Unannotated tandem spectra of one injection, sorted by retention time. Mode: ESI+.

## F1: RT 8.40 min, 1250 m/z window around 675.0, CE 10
1071.55 -> I=23;
790.52 -> I=38;
789.51 -> I=100;
627.41 -> I=36;
545.33 -> I=24;
406.25 -> I=48;
325.25 -> I=23;
279.12 -> I=53;
201.06 -> I=46;
84.97 -> I=91

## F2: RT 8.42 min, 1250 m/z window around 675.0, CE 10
874.54 -> I=34;
873.54 -> I=78;
789.51 -> I=47;
641.39 -> I=21;
545.33 -> I=21;
448.27 -> I=44;
406.25 -> I=25;
279.12 -> I=62;
201.06 -> I=51;
84.97 -> I=100

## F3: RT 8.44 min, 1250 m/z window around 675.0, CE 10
875.55 -> I=15;
874.54 -> I=44;
873.54 -> I=100;
789.51 -> I=18;
611.38 -> I=36;
448.77 -> I=28;
448.27 -> I=66;
279.12 -> I=37;
201.06 -> I=33;
84.97 -> I=65

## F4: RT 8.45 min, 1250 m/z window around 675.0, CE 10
874.54 -> I=44;
873.54 -> I=100;
612.38 -> I=16;
611.38 -> I=56;
567.35 -> I=16;
448.77 -> I=32;
448.27 -> I=70;
279.12 -> I=45;
201.06 -> I=40;
84.97 -> I=78

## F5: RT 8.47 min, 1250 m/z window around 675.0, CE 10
951.62 -> I=35;
874.54 -> I=32;
873.54 -> I=71;
611.38 -> I=47;
487.30 -> I=37;
448.27 -> I=51;
440.30 -> I=56;
279.12 -> I=60;
201.06 -> I=53;
84.97 -> I=100

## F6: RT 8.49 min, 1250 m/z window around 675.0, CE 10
952.61 -> I=37;
951.62 -> I=59;
873.54 -> I=30;
567.35 -> I=36;
487.80 -> I=35;
487.30 -> I=74;
440.30 -> I=100;
279.12 -> I=54;
201.06 -> I=48;
84.97 -> I=99

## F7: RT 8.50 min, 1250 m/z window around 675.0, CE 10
952.61 -> I=29;
951.62 -> I=42;
567.35 -> I=35;
487.80 -> I=28;
487.30 -> I=58;
441.30 -> I=25;
440.30 -> I=100;
279.12 -> I=47;
201.06 -> I=41;
84.97 -> I=76

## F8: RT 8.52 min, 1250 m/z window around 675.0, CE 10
951.61 -> I=28;
685.42 -> I=27;
567.34 -> I=38;
518.28 -> I=27;
487.30 -> I=41;
440.30 -> I=100;
279.12 -> I=48;
254.16 -> I=36;
201.06 -> I=41;
84.97 -> I=80

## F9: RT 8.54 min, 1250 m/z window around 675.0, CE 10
833.54 -> I=46;
685.42 -> I=78;
567.35 -> I=44;
487.30 -> I=31;
440.30 -> I=90;
373.21 -> I=28;
279.12 -> I=59;
254.16 -> I=60;
201.06 -> I=48;
84.97 -> I=100

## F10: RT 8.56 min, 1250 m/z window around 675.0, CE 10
834.55 -> I=44;
833.54 -> I=100;
685.42 -> I=46;
440.30 -> I=28;
428.77 -> I=25;
428.27 -> I=60;
279.12 -> I=39;
254.16 -> I=30;
201.06 -> I=35;
84.97 -> I=68

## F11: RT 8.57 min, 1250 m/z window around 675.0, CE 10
835.55 -> I=13;
834.55 -> I=42;
833.54 -> I=100;
685.42 -> I=20;
567.35 -> I=15;
428.77 -> I=29;
428.27 -> I=67;
279.12 -> I=29;
201.06 -> I=26;
84.97 -> I=52

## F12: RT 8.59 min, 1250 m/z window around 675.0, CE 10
834.55 -> I=41;
833.54 -> I=100;
567.35 -> I=20;
553.37 -> I=20;
428.77 -> I=29;
428.27 -> I=68;
339.15 -> I=66;
279.12 -> I=43;
201.06 -> I=37;
84.97 -> I=75

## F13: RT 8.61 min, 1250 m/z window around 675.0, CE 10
917.57 -> I=21;
834.55 -> I=19;
833.54 -> I=43;
567.35 -> I=17;
553.37 -> I=16;
428.27 -> I=31;
339.16 -> I=100;
279.12 -> I=42;
201.06 -> I=37;
84.97 -> I=69

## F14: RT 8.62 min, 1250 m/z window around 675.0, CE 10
918.58 -> I=31;
917.57 -> I=65;
671.44 -> I=33;
589.36 -> I=25;
470.78 -> I=26;
470.28 -> I=57;
339.16 -> I=100;
279.12 -> I=53;
201.06 -> I=43;
84.97 -> I=85

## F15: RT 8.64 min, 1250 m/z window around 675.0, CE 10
918.58 -> I=38;
917.57 -> I=79;
589.36 -> I=38;
509.32 -> I=39;
470.78 -> I=36;
470.28 -> I=80;
339.16 -> I=62;
279.12 -> I=58;
201.06 -> I=50;
84.97 -> I=100

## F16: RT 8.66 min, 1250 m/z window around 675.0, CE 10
995.64 -> I=52;
917.57 -> I=50;
611.37 -> I=29;
589.36 -> I=49;
509.82 -> I=43;
509.32 -> I=88;
470.28 -> I=53;
279.12 -> I=57;
201.06 -> I=52;
84.97 -> I=100

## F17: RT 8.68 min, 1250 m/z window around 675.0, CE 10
996.65 -> I=32;
995.65 -> I=53;
655.41 -> I=25;
589.87 -> I=29;
589.36 -> I=53;
509.82 -> I=48;
509.32 -> I=100;
279.12 -> I=57;
201.06 -> I=48;
84.97 -> I=99

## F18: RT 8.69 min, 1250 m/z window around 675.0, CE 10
995.65 -> I=33;
655.41 -> I=43;
611.37 -> I=22;
589.86 -> I=23;
589.36 -> I=47;
509.82 -> I=33;
509.32 -> I=67;
279.12 -> I=55;
201.06 -> I=50;
84.97 -> I=100

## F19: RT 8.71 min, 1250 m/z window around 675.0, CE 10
655.41 -> I=34;
589.86 -> I=20;
589.36 -> I=35;
509.32 -> I=36;
484.33 -> I=59;
359.23 -> I=20;
279.12 -> I=58;
201.06 -> I=49;
96.97 -> I=20;
84.97 -> I=100

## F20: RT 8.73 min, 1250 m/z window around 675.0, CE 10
655.41 -> I=20;
589.36 -> I=28;
562.31 -> I=23;
509.32 -> I=22;
485.33 -> I=29;
484.33 -> I=100;
359.23 -> I=25;
279.12 -> I=59;
201.06 -> I=51;
84.97 -> I=97

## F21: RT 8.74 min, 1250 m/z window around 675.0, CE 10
878.58 -> I=29;
877.57 -> I=68;
562.31 -> I=26;
485.33 -> I=27;
484.33 -> I=100;
450.78 -> I=22;
450.28 -> I=51;
279.12 -> I=51;
201.06 -> I=44;
84.97 -> I=84

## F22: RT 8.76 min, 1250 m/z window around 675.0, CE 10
878.58 -> I=46;
877.57 -> I=100;
729.45 -> I=37;
611.38 -> I=27;
484.33 -> I=87;
450.78 -> I=38;
450.28 -> I=91;
279.12 -> I=46;
201.06 -> I=41;
84.97 -> I=80

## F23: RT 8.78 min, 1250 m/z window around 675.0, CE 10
878.58 -> I=44;
877.57 -> I=98;
729.45 -> I=54;
611.38 -> I=42;
484.33 -> I=85;
450.78 -> I=41;
450.28 -> I=95;
279.12 -> I=61;
201.06 -> I=52;
84.97 -> I=100

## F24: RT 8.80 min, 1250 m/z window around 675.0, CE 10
877.57 -> I=49;
729.45 -> I=33;
633.39 -> I=28;
611.88 -> I=28;
611.38 -> I=52;
484.33 -> I=44;
450.28 -> I=51;
279.12 -> I=55;
201.06 -> I=51;
84.97 -> I=100

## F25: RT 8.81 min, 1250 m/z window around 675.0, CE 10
1039.68 -> I=31;
961.60 -> I=46;
611.88 -> I=34;
611.38 -> I=65;
531.84 -> I=31;
531.33 -> I=55;
492.30 -> I=55;
279.12 -> I=58;
201.06 -> I=49;
84.97 -> I=100

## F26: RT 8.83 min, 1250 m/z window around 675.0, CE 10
1039.68 -> I=46;
961.60 -> I=39;
611.38 -> I=61;
531.84 -> I=50;
531.33 -> I=100;
492.30 -> I=52;
417.25 -> I=36;
279.12 -> I=56;
201.06 -> I=51;
84.97 -> I=100

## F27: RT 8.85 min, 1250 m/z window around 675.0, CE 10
1039.68 -> I=41;
611.38 -> I=51;
597.39 -> I=31;
531.84 -> I=50;
531.33 -> I=93;
417.24 -> I=49;
279.12 -> I=57;
242.30 -> I=32;
201.06 -> I=53;
84.97 -> I=100

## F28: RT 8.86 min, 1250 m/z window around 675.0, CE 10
611.38 -> I=44;
597.39 -> I=29;
531.84 -> I=30;
531.33 -> I=55;
417.25 -> I=31;
279.12 -> I=59;
242.31 -> I=90;
201.06 -> I=52;
142.17 -> I=33;
84.97 -> I=100

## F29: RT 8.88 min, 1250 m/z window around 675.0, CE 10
611.38 -> I=26;
597.40 -> I=18;
531.33 -> I=24;
279.12 -> I=50;
243.31 -> I=20;
242.30 -> I=100;
201.06 -> I=42;
186.24 -> I=20;
142.17 -> I=33;
84.97 -> I=85

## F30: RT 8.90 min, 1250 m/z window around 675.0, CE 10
655.41 -> I=23;
633.39 -> I=25;
611.38 -> I=24;
526.30 -> I=22;
279.12 -> I=54;
242.30 -> I=100;
201.06 -> I=49;
186.24 -> I=20;
142.17 -> I=32;
84.97 -> I=93

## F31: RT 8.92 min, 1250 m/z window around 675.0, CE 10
699.44 -> I=24;
655.41 -> I=32;
633.39 -> I=36;
611.38 -> I=24;
528.36 -> I=23;
279.12 -> I=61;
242.30 -> I=82;
201.06 -> I=49;
142.17 -> I=25;
84.97 -> I=100

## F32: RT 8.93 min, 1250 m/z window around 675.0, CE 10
922.61 -> I=33;
921.60 -> I=68;
633.39 -> I=46;
528.36 -> I=50;
472.80 -> I=34;
472.30 -> I=77;
279.12 -> I=54;
242.31 -> I=60;
201.06 -> I=48;
84.97 -> I=100

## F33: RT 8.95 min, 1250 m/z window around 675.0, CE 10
922.61 -> I=37;
921.61 -> I=84;
633.39 -> I=53;
528.36 -> I=65;
472.80 -> I=44;
472.30 -> I=100;
279.12 -> I=55;
242.31 -> I=53;
201.06 -> I=48;
84.97 -> I=91

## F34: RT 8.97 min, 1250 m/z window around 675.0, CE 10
921.60 -> I=55;
633.90 -> I=38;
633.39 -> I=58;
553.35 -> I=50;
528.36 -> I=68;
472.30 -> I=74;
279.12 -> I=61;
242.31 -> I=49;
201.06 -> I=50;
84.97 -> I=100

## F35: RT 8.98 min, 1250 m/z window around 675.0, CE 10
1083.70 -> I=39;
773.48 -> I=36;
633.39 -> I=48;
553.85 -> I=52;
553.35 -> I=100;
528.36 -> I=61;
279.12 -> I=59;
242.30 -> I=43;
201.06 -> I=51;
84.97 -> I=97

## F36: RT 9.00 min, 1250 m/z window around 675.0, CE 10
633.39 -> I=38;
553.85 -> I=52;
553.35 -> I=98;
528.36 -> I=39;
514.31 -> I=35;
369.17 -> I=80;
279.12 -> I=57;
242.30 -> I=40;
201.06 -> I=52;
84.97 -> I=100

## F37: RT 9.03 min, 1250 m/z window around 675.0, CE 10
655.41 -> I=27;
633.39 -> I=26;
553.85 -> I=21;
553.35 -> I=45;
403.26 -> I=35;
369.17 -> I=90;
279.12 -> I=58;
242.30 -> I=33;
201.06 -> I=56;
84.97 -> I=100

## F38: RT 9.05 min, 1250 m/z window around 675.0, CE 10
677.42 -> I=26;
655.41 -> I=37;
553.35 -> I=24;
521.34 -> I=27;
403.26 -> I=34;
369.17 -> I=45;
279.12 -> I=60;
242.31 -> I=30;
201.06 -> I=54;
84.97 -> I=100

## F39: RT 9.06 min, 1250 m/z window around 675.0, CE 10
677.42 -> I=29;
655.91 -> I=28;
655.41 -> I=47;
633.40 -> I=22;
521.34 -> I=35;
331.24 -> I=25;
279.12 -> I=63;
242.30 -> I=29;
201.06 -> I=53;
84.97 -> I=100

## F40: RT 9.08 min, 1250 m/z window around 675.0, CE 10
677.42 -> I=23;
655.91 -> I=35;
655.41 -> I=56;
641.42 -> I=25;
521.34 -> I=23;
331.24 -> I=28;
279.12 -> I=55;
242.30 -> I=25;
201.06 -> I=48;
84.97 -> I=100

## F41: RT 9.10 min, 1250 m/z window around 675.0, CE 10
965.63 -> I=38;
655.91 -> I=37;
655.41 -> I=60;
641.43 -> I=26;
494.31 -> I=47;
461.28 -> I=35;
331.24 -> I=38;
279.12 -> I=56;
201.06 -> I=49;
84.97 -> I=100

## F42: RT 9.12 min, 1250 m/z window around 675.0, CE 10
965.63 -> I=61;
655.41 -> I=51;
575.36 -> I=37;
494.81 -> I=47;
494.31 -> I=93;
461.28 -> I=47;
331.24 -> I=35;
279.12 -> I=58;
201.06 -> I=49;
84.97 -> I=100

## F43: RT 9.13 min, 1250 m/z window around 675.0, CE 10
965.63 -> I=50;
655.41 -> I=40;
575.87 -> I=46;
575.36 -> I=81;
494.81 -> I=42;
494.31 -> I=87;
461.28 -> I=35;
279.12 -> I=54;
201.06 -> I=48;
84.97 -> I=100

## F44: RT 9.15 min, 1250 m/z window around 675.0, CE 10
1127.74 -> I=29;
965.63 -> I=29;
655.41 -> I=31;
575.87 -> I=52;
575.36 -> I=90;
572.39 -> I=35;
494.31 -> I=47;
279.12 -> I=59;
201.06 -> I=50;
84.97 -> I=100

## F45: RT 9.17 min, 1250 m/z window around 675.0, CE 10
699.43 -> I=22;
677.42 -> I=26;
655.41 -> I=27;
575.87 -> I=32;
575.36 -> I=59;
572.39 -> I=35;
331.24 -> I=33;
279.12 -> I=59;
201.06 -> I=51;
84.97 -> I=100

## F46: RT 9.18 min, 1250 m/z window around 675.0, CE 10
817.51 -> I=27;
699.44 -> I=25;
677.93 -> I=22;
677.42 -> I=32;
575.36 -> I=33;
572.39 -> I=29;
331.24 -> I=29;
279.12 -> I=60;
201.06 -> I=54;
84.97 -> I=100

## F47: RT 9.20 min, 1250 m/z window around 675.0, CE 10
817.51 -> I=21;
699.44 -> I=24;
677.93 -> I=30;
677.42 -> I=43;
655.41 -> I=22;
343.20 -> I=30;
279.12 -> I=59;
242.31 -> I=21;
201.06 -> I=52;
84.97 -> I=100

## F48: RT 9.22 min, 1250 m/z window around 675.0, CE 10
699.44 -> I=20;
677.92 -> I=33;
677.42 -> I=48;
655.41 -> I=21;
611.41 -> I=21;
575.31 -> I=20;
343.20 -> I=72;
279.12 -> I=58;
201.06 -> I=51;
84.97 -> I=100

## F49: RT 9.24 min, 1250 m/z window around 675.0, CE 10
677.92 -> I=34;
677.42 -> I=49;
655.41 -> I=20;
611.41 -> I=20;
343.20 -> I=81;
279.12 -> I=57;
242.30 -> I=19;
201.06 -> I=54;
96.97 -> I=19;
84.97 -> I=100

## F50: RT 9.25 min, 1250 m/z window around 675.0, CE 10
677.92 -> I=28;
677.42 -> I=43;
597.38 -> I=18;
343.20 -> I=42;
279.12 -> I=60;
242.30 -> I=18;
201.06 -> I=51;
136.07 -> I=18;
96.97 -> I=18;
84.97 -> I=100

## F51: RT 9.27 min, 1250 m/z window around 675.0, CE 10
1010.67 -> I=21;
1009.66 -> I=43;
677.42 -> I=32;
597.88 -> I=33;
597.38 -> I=60;
516.83 -> I=36;
516.33 -> I=73;
279.12 -> I=58;
201.06 -> I=54;
84.97 -> I=100

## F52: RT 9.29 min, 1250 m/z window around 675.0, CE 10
1010.67 -> I=27;
1009.66 -> I=52;
677.42 -> I=27;
597.88 -> I=48;
597.38 -> I=82;
516.83 -> I=50;
516.33 -> I=99;
279.12 -> I=61;
201.06 -> I=51;
84.97 -> I=100

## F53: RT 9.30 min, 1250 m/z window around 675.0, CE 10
1009.66 -> I=32;
699.44 -> I=27;
597.88 -> I=35;
597.38 -> I=63;
516.83 -> I=34;
516.33 -> I=69;
447.29 -> I=35;
279.12 -> I=58;
201.06 -> I=50;
84.97 -> I=100

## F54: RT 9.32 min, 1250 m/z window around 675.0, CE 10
699.94 -> I=24;
699.44 -> I=36;
685.45 -> I=22;
597.38 -> I=38;
565.37 -> I=27;
516.32 -> I=30;
447.29 -> I=26;
279.12 -> I=58;
201.06 -> I=56;
84.97 -> I=100

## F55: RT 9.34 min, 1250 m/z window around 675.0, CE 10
699.94 -> I=26;
699.44 -> I=43;
616.42 -> I=19;
597.38 -> I=20;
565.37 -> I=20;
505.31 -> I=25;
279.12 -> I=56;
201.06 -> I=50;
136.07 -> I=21;
84.97 -> I=100

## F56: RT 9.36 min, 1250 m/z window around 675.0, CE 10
699.94 -> I=29;
699.44 -> I=39;
616.42 -> I=18;
505.31 -> I=38;
399.18 -> I=20;
279.12 -> I=56;
201.06 -> I=49;
136.07 -> I=18;
96.97 -> I=19;
84.97 -> I=100

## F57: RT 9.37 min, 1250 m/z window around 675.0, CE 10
699.94 -> I=24;
699.44 -> I=37;
505.31 -> I=28;
399.18 -> I=55;
279.12 -> I=57;
201.06 -> I=50;
186.24 -> I=20;
136.07 -> I=19;
96.97 -> I=18;
84.97 -> I=100

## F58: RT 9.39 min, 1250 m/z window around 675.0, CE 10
699.94 -> I=17;
699.44 -> I=28;
399.18 -> I=64;
279.12 -> I=57;
242.30 -> I=18;
201.06 -> I=52;
186.24 -> I=18;
136.07 -> I=18;
96.97 -> I=18;
84.97 -> I=100

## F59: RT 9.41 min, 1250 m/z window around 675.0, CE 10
699.44 -> I=22;
619.90 -> I=26;
619.39 -> I=44;
614.35 -> I=20;
399.18 -> I=41;
279.12 -> I=58;
201.06 -> I=52;
186.24 -> I=18;
136.07 -> I=20;
84.97 -> I=100

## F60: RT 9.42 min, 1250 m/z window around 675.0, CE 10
1053.69 -> I=32;
699.44 -> I=21;
619.90 -> I=37;
619.39 -> I=65;
538.84 -> I=39;
538.34 -> I=69;
279.12 -> I=59;
201.06 -> I=52;
186.24 -> I=21;
84.97 -> I=100

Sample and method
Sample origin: Homo sapiens
Instrument: Waters Xevo-G2-S
Material: T cells
Medium: TexMACS with IL-7, IL-15 and 3% human serum
Extract: 80% methanol
Clinical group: healthy donor
Genotype: untransduced (no CAR)
This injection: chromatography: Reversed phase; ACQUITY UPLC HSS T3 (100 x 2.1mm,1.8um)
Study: Metabolomic analysis of CAR T-cells and untransduced T-cells from healthy donor
Accession: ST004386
